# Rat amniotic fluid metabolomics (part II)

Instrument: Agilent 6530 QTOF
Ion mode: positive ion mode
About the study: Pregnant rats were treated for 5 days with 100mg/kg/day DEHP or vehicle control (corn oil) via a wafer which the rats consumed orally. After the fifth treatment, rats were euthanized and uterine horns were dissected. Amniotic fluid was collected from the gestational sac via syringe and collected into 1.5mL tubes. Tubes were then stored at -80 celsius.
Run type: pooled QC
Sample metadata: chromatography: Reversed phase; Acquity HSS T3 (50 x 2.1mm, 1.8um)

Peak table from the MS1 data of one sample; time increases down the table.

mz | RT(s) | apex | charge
494.683 | 1442 | 5.5e3 | 3
788.026 | 1442 | 4.4e3 | -
807.508 | 1442 | 4.1e3 | -
795.513 | 1442 | 3.8e3 | -
786.042 | 1442 | 3.3e3 | 2
751.536 | 1442 | 3.2e3 | 2
744.539 | 1442 | 3.1e3 | -
791.036 | 1442 | 2.7e3 | -
797.487 | 1442 | 2.5e3 | -
482.035 | 1442 | 1.9e3 | -
783.521 | 1442 | 6.9e3 | 1
830.568 | 1443 | 9.7e3 | 1
434.762 | 1443 | 7.1e3 | 2
724.562 | 1443 | 6.3e3 | -
920.528 | 1443 | 2.0e3 | -
305.020 | 1444 | 2.0e3 | -
390.370 | 1445 | 6.4e3 | 1
368.389 | 1445 | 3.7e3 | -
146.960 | 1445 | 2.9e3 | -
768.568 | 1445 | 2.8e3 | 1
724.029 | 1445 | 2.4e3 | 1
403.754 | 1445 | 2.5e3 | -
806.568 | 1446 | 1.1e4 | 1
788.502 | 1446 | 3.1e3 | -
727.034 | 1446 | 2.2e3 | -
736.564 | 1446 | 2.2e3 | 1
382.737 | 1446 | 2.1e3 | -
896.539 | 1446 | 2.1e3 | 1
796.508 | 1446 | 7.9e3 | 1
786.489 | 1446 | 5.7e3 | -
381.734 | 1446 | 4.8e3 | 2
437.726 | 1446 | 3.3e3 | 2
726.012 | 1446 | 2.5e3 | -
928.737 | 1446 | 2.1e3 | -
450.299 | 1447 | 2.6e3 | -
424.733 | 1447 | 2.5e3 | -
295.197 | 1447 | 2.2e3 | -
295.193 | 1447 | 2.3e3 | -
397.755 | 1448 | 4.5e3 | -
766.536 | 1448 | 3.0e3 | 1
128.978 | 1448 | 2.0e3 | -
309.207 | 1448 | 2.3e3 | -
891.704 | 1449 | 1.0e4 | -
214.986 | 1449 | 2.7e3 | -
939.715 | 1449 | 2.3e3 | -
931.709 | 1449 | 2.1e3 | -
178.950 | 1449 | 2.1e3 | -
367.336 | 1449 | 4.5e3 | 1
927.739 | 1449 | 4.3e3 | 1
485.361 | 1449 | 4.0e3 | -
481.400 | 1449 | 3.1e3 | -
305.017 | 1449 | 2.2e3 | -
453.337 | 1449 | 2.2e3 | 1
304.944 | 1449 | 2.2e3 | -
286.930 | 1449 | 2.0e3 | -
865.687 | 1449 | 2.0e3 | 1
304.263 | 1449 | 1.9e3 | -
751.573 | 1450 | 8.9e3 | 1
438.348 | 1450 | 5.5e3 | 1
127.980 | 1450 | 5.4e3 | -
853.720 | 1450 | 3.9e3 | 1
881.754 | 1450 | 3.5e3 | 1
445.368 | 1450 | 3.4e3 | -
877.725 | 1450 | 2.8e3 | 1
415.356 | 1450 | 2.5e3 | -
923.012 | 1450 | 2.0e3 | -
185.112 | 1450 | 4.9e3 | -
167.067 | 1450 | 4.5e3 | -
909.714 | 1450 | 4.0e3 | 1
916.709 | 1450 | 3.8e3 | -
965.721 | 1450 | 3.3e3 | 1
360.324 | 1450 | 3.3e3 | -
369.353 | 1450 | 2.8e3 | 1
336.220 | 1450 | 1.9e3 | -
941.720 | 1451 | 5.8e3 | 1
907.702 | 1451 | 4.9e3 | 1
272.948 | 1451 | 3.5e3 | -
100.962 | 1451 | 2.2e3 | -
318.946 | 1451 | 2.0e3 | -
469.366 | 1451 | 1.1e4 | 1
892.707 | 1451 | 6.6e3 | -
430.374 | 1451 | 2.0e3 | -
429.372 | 1452 | 3.7e3 | -
812.498 | 1453 | 8.8e3 | 1
816.512 | 1453 | 6.1e3 | 1
823.521 | 1453 | 5.8e3 | -
450.734 | 1453 | 4.5e3 | 2
752.027 | 1453 | 4.3e3 | 1
395.236 | 1453 | 4.2e3 | 2
437.734 | 1453 | 3.4e3 | 2
127.957 | 1454 | 8.1e3 | -
834.486 | 1454 | 3.9e3 | 1
741.055 | 1454 | 2.9e3 | 2
414.249 | 1454 | 2.7e3 | -
738.044 | 1454 | 4.0e3 | 2
785.533 | 1454 | 2.8e3 | -
381.259 | 1454 | 2.7e3 | -
786.522 | 1455 | 3.5e3 | 1
795.556 | 1455 | 2.8e3 | -
772.530 | 1455 | 2.1e3 | -
